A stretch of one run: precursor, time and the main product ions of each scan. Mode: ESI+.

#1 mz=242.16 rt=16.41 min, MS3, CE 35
mz = 224.1393 196.0822 129.0077 82.9120
norm. int. = 0.06 1.00 0.04 0.02

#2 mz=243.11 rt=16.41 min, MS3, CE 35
mz = 225.0293 197.1033 131.9758
norm. int. = 0.69 1.00 0.02

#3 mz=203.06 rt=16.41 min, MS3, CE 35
mz = 184.9519 159.1436 115.9802 74.6206 69.9268
norm. int. = 0.46 0.01 0.23 0.01 1.00

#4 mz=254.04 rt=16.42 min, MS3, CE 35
mz = 226.0228 210.2407 209.1531 208.1336 192.2946 183.0625 180.7188
norm. int. = 0.07 0.17 1.00 0.19 0.04 0.91 0.05

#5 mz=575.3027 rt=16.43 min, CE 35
mz = 559.4048 558.3359 557.3889 540.3986 444.2385 443.2450 425.2206 349.1318 342.1058 332.3007 331.1965 313.1474 234.1059 217.1171
norm. int. = 0.04 0.44 1.00 0.04 0.19 0.88 0.09 0.39 0.11 0.04 0.24 0.05 0.06 0.06

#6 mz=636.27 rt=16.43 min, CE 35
mz = 618.3006 617.3085 504.8765 498.8990 489.1860 487.1303 486.4326 358.1599 349.0921 342.9423 331.3059 325.0057 324.2612 244.1071
norm. int. = 0.51 0.06 0.06 0.06 0.07 0.60 0.10 0.08 0.05 0.18 0.07 1.00 0.13 0.16

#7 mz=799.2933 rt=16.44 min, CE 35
mz = 781.3975 780.6918 775.6796 771.9776 762.7646 739.1035 708.1289 683.6650 653.9897 605.3671 558.5431 545.2453 324.8577 295.1039
norm. int. = 0.55 0.27 0.13 0.15 0.10 0.13 0.12 0.11 0.19 0.10 0.12 0.10 0.17 1.00

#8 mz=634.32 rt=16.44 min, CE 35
mz = 625.3820 617.3123 616.2242 615.1217 599.5467 570.3254 545.2759 532.2282 488.2988 391.3303 358.2754 341.1566 340.2222 244.1268
norm. int. = 0.06 0.36 0.29 0.04 0.08 0.06 0.04 0.24 0.06 0.18 0.69 0.09 0.12 1.00

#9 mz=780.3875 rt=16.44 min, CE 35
mz = 762.4781 750.4632 744.3976 675.4554 554.3602 536.2880 518.3785 437.2921 436.6603 419.3012 397.0786 350.1553 343.9608 243.2294
norm. int. = 0.41 0.02 0.10 0.11 0.09 0.06 0.02 1.00 0.03 0.05 0.03 0.03 0.04 0.03

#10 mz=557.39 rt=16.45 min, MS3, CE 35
mz = 540.3080 539.3658 522.2773 454.2177 444.2750 443.3119 425.2673 331.2297 314.1340 313.2123 285.1835 268.3262 241.1975 226.9029
norm. int. = 0.21 0.09 0.03 0.03 0.09 0.04 0.03 1.00 0.07 0.03 0.06 0.02 0.03 0.06

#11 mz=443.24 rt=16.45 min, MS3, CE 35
mz = 425.3258 415.2711 399.2492 397.7848 342.2701 330.2465 312.0189 276.6026 267.0211 227.1169 217.1145 199.1163 187.0791 130.0273
norm. int. = 0.23 0.12 0.02 0.03 0.16 0.19 0.03 0.02 0.03 0.23 1.00 0.12 0.04 0.03

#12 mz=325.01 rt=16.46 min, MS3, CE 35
mz = 306.6412 162.9473
norm. int. = 0.57 1.00

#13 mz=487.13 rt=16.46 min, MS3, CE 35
mz = 386.0213 325.1789
norm. int. = 0.57 1.00

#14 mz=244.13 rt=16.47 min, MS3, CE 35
mz = 227.2366 226.3223 198.3457 181.0698 147.0387 130.1958 114.8968
norm. int. = 0.54 0.14 0.05 0.09 1.00 0.05 0.02

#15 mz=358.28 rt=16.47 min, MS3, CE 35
mz = 341.3262 340.2364 324.0690 323.1760 322.3857 295.9720 289.2023 276.6780 244.1582 212.1284 194.9364
norm. int. = 0.19 1.00 0.04 0.02 0.04 0.02 0.03 0.01 0.19 0.02 0.01

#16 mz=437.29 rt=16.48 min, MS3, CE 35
mz = 419.3947 401.1946 389.4143 350.3694 340.2876 332.2445 322.4029 243.1053 225.1624 199.8311 196.9245 156.0576 138.1531
norm. int. = 0.67 0.02 0.05 0.06 0.16 0.41 0.01 0.81 1.00 0.02 0.02 0.04 0.03

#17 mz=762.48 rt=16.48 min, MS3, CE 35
mz = 744.6353 657.2470 616.3618 536.3228 437.2985 419.3867 285.3039 235.3174
norm. int. = 0.82 0.19 0.18 0.11 0.74 1.00 0.06 0.13

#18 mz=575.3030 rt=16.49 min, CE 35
mz = 558.3040 557.3401 540.2617 462.3394 443.2268 425.3235 349.1210 342.1550 331.1439 330.1909 313.0612 234.1304 227.0847 217.1124
norm. int. = 0.19 1.00 0.05 0.03 0.68 0.10 0.26 0.08 0.21 0.04 0.04 0.07 0.04 0.06

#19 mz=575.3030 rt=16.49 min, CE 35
mz = 559.3940 558.3110 557.3605 540.3156 444.2347 443.2708 425.2119 350.2198 349.1695 342.2225 331.1713 313.1080 234.0905 216.9358
norm. int. = 0.07 0.50 1.00 0.04 0.18 0.85 0.09 0.07 0.34 0.07 0.23 0.05 0.07 0.09

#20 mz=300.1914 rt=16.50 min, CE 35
mz = 290.9799 282.2280 211.0097 187.0798 183.0691
norm. int. = 0.01 0.04 0.71 1.00 0.11

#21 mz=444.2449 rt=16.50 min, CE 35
mz = 427.2262 426.3300 298.0804 289.2388 246.1892 245.1385 242.0413 230.0916 225.0164 224.1625 214.1997 203.1169 197.1685 172.0497
norm. int. = 0.50 1.00 0.02 0.01 0.02 0.01 0.45 0.03 0.03 0.03 0.11 0.62 0.04 0.01

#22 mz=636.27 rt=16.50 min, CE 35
mz = 619.4185 618.3803 617.6375 517.4335 516.5211 504.7676 486.8429 359.2114 358.2002 343.1319 325.0662 324.2546 245.2007 244.1284
norm. int. = 0.13 0.48 0.16 0.06 0.06 0.13 0.62 0.11 0.21 0.07 1.00 0.13 0.28 0.31

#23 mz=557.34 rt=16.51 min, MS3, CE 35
mz = 540.3430 539.2331 522.3104 472.1974 458.7518 444.3666 443.1975 425.0989 331.2335 313.0632 285.1949 257.8795 244.2006 227.1211
norm. int. = 0.16 0.08 0.03 0.01 0.02 0.08 0.03 0.02 1.00 0.03 0.05 0.02 0.01 0.03

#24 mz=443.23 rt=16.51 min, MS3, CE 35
mz = 425.2313 415.2607 399.1298 342.2031 330.2357 329.6326 313.1683 227.0193 217.0406 215.3069 199.1166 186.9493 171.1168 129.9886
norm. int. = 0.23 0.06 0.02 0.27 0.20 0.03 0.02 0.23 1.00 0.02 0.10 0.04 0.02 0.03

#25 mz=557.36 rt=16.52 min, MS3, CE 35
mz = 540.3701 539.2853 522.3652 444.1893 443.2533 425.2886 331.1393 314.1221 313.1753 285.2084 258.1548 244.1419 227.0014 226.1267
norm. int. = 0.22 0.13 0.02 0.11 0.04 0.04 1.00 0.04 0.06 0.07 0.03 0.03 0.05 0.02

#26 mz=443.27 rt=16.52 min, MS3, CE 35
mz = 425.2526 415.2764 398.3030 397.0601 342.2716 330.1527 312.1829 295.5239 227.0639 217.0284 199.8056 199.0981 186.9087 129.9707
norm. int. = 0.45 0.06 0.04 0.02 0.31 0.24 0.07 0.02 0.30 1.00 0.02 0.15 0.02 0.02

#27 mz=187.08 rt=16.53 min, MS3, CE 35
mz = 169.0129 151.0150 140.9338 69.8982
norm. int. = 0.03 0.02 0.03 1.00

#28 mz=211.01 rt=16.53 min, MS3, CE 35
mz = 183.0438 167.3151 155.0851 143.0563 138.2934 126.1528 125.3871 85.9293 69.8328
norm. int. = 1.00 0.03 0.04 0.02 0.03 0.03 0.01 0.01 0.02

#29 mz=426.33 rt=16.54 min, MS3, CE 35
mz = 409.4556 408.3113 390.3181 383.1632 321.2114 298.1506 242.2540 224.1540 212.9005 203.2252 196.1822
norm. int. = 0.06 0.07 0.01 0.05 0.04 0.01 0.01 1.00 0.01 0.08 0.52

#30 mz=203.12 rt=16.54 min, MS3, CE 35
mz = 185.0506 115.8054 69.9710
norm. int. = 0.76 0.12 1.00

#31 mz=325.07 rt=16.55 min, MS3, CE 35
mz = 307.7209 289.1581 162.8336 144.9836
norm. int. = 0.20 0.16 1.00 0.22

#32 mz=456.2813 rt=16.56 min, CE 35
mz = 244.1213 227.1638 147.0150
norm. int. = 1.00 0.02 0.02

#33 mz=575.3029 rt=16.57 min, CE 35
mz = 558.3453 557.3642 539.2895 444.3250 443.2248 425.2683 415.3315 349.2090 342.0765 331.2206 313.0359 234.1250 227.0304 217.1241
norm. int. = 0.14 1.00 0.03 0.03 0.76 0.06 0.05 0.26 0.07 0.21 0.06 0.04 0.06 0.05

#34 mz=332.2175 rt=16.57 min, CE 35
mz = 322.8539 314.2736 243.0295 213.0547 185.1067
norm. int. = 0.03 0.78 0.26 1.00 0.09

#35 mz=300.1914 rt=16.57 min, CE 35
mz = 282.0794 210.9969 187.0574 183.1226
norm. int. = 0.04 0.75 1.00 0.12

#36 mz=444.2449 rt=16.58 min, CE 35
mz = 435.6842 427.1812 426.2474 408.6979 298.0651 260.2021 246.1487 245.0163 244.0501 242.0826 214.2125 203.0474 197.1234 196.1614
norm. int. = 0.04 0.66 1.00 0.02 0.02 0.01 0.03 0.02 0.01 0.32 0.07 0.61 0.04 0.01

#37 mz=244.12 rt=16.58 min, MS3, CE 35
mz = 227.0671 226.0290 199.1043 198.1570 146.9484 129.9957 129.1129 101.0334
norm. int. = 0.89 0.09 0.02 0.01 1.00 0.10 0.02 0.01

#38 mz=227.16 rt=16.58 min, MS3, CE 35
mz = 70.1104
norm. int. = 1.00

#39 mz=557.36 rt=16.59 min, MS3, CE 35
mz = 540.3998 539.4175 513.3093 444.4147 443.3647 426.2525 331.1855 314.1022 313.0275 285.2604 226.9870 226.0742 217.1170 199.1841
norm. int. = 0.21 0.10 0.02 0.07 0.03 0.03 1.00 0.04 0.04 0.05 0.06 0.03 0.03 0.02

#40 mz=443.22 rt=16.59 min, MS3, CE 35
mz = 425.2078 415.3769 399.1068 342.1978 340.3315 330.1438 312.0610 283.2594 267.0490 229.3275 226.9711 217.0144 199.0576 130.0394
norm. int. = 0.26 0.06 0.02 0.25 0.02 0.26 0.04 0.03 0.05 0.01 0.18 1.00 0.09 0.02

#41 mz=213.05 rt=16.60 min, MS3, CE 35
mz = 185.0566
norm. int. = 1.00

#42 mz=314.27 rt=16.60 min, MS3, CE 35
mz = 297.2689 296.1892 269.3005 267.1873 243.1339 229.1361 225.2188 223.9754 215.1711 212.6046 211.1450 201.1132 199.3735 167.1003
norm. int. = 0.02 0.02 0.01 0.04 0.81 0.10 0.02 0.01 0.14 0.01 0.02 1.00 0.01 0.01

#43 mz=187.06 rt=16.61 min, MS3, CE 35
mz = 168.9349 140.9102 69.8408
norm. int. = 0.03 0.03 1.00

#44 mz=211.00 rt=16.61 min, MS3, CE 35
mz = 194.1965 183.0979 167.1982 154.7285 143.0067 138.1629 125.8595 97.8916
norm. int. = 0.02 1.00 0.03 0.02 0.02 0.01 0.06 0.01

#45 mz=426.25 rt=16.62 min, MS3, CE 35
mz = 411.4791 409.4371 408.3293 355.1563 321.1735 252.2706 224.0271 209.9827 202.8948 196.1387
norm. int. = 0.01 0.05 0.02 0.02 0.02 0.01 1.00 0.01 0.06 0.39

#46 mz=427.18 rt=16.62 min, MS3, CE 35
mz = 409.3030 384.3970 322.1317 272.1374 224.0517 203.1507
norm. int. = 0.10 0.02 0.04 0.02 0.17 1.00

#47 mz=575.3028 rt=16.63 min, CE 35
mz = 558.2708 557.3311 540.3576 539.2599 443.2460 425.3159 349.1450 342.1707 331.1946 330.1105 313.1475 234.1624 227.1246 217.0003
norm. int. = 0.18 1.00 0.05 0.04 0.84 0.06 0.31 0.09 0.22 0.04 0.06 0.05 0.04 0.08

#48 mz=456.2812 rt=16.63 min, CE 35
mz = 244.1122 227.1114 146.9859
norm. int. = 1.00 0.02 0.02

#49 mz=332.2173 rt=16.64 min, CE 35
mz = 322.9534 314.2001 243.0664 219.1502 215.0058 212.9848 185.0675
norm. int. = 0.03 0.61 0.25 0.02 0.02 1.00 0.07

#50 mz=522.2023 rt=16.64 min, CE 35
mz = 513.9349 504.9382 504.3198 503.3646 486.7868 485.2485 435.3255 373.0584 342.8362 336.0911 324.8489 323.1392 294.0941 279.2555
norm. int. = 0.05 0.52 0.34 0.22 1.00 0.05 0.03 0.26 0.12 0.03 0.21 0.03 0.03 0.03

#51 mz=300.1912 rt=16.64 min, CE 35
mz = 282.0613 211.0443 187.1493 183.0295
norm. int. = 0.03 0.73 1.00 0.10

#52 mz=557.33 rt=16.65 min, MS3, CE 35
mz = 540.3940 539.2907 444.4157 443.3306 427.2348 425.2394 331.2089 314.2384 313.2086 312.3788 285.2034 257.9825 227.1537 226.0468
norm. int. = 0.11 0.14 0.08 0.03 0.02 0.05 1.00 0.06 0.02 0.04 0.07 0.03 0.07 0.02

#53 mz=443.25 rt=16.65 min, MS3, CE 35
mz = 425.2922 415.2066 398.9666 398.2214 397.1250 342.2389 340.1428 330.1267 324.2234 312.1071 227.1936 217.0250 199.1648 130.0980
norm. int. = 0.27 0.11 0.04 0.02 0.05 0.50 0.02 0.32 0.03 0.04 0.21 1.00 0.07 0.04

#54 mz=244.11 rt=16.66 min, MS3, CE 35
mz = 227.1318 226.1256 199.0846 198.2580 146.9625 130.0193 129.0952 100.9866 69.9414
norm. int. = 0.97 0.13 0.01 0.03 1.00 0.12 0.01 0.02 0.01

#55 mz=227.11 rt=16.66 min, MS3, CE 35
mz = 199.0194 183.4483 155.2876 69.9472
norm. int. = 0.15 0.45 0.13 1.00

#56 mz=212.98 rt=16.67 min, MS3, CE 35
mz = 185.0999 148.0243
norm. int. = 1.00 0.02

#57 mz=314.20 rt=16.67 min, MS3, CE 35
mz = 297.6985 296.1971 269.4882 267.3248 243.1104 229.1644 215.1400 212.9745 201.0846 130.1795
norm. int. = 0.01 0.02 0.02 0.02 0.78 0.13 0.07 0.02 1.00 0.02

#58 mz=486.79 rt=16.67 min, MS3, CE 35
mz = 458.1913 413.2365 330.0934 306.9654 279.1781
norm. int. = 0.88 0.61 0.83 1.00 0.28

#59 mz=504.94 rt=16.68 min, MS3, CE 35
mz = 487.3867 486.4206 459.3105 458.5367 416.8267 411.3555 410.0351 343.0238 336.3180 323.1038 322.2644 318.4474 279.1604 243.1466
norm. int. = 1.00 0.69 0.13 0.12 0.09 0.11 0.09 0.12 0.10 0.19 0.30 0.06 0.35 0.10

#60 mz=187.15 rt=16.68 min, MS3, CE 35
mz = 168.8911 141.0748 97.8159 69.9023
norm. int. = 0.02 0.15 0.04 1.00

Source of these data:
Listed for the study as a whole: food metagenome, blank sample
MS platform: LTQ-FT (Thermo Fisher Scientific)
Run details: food: Natto; organism: food metagenome
Study: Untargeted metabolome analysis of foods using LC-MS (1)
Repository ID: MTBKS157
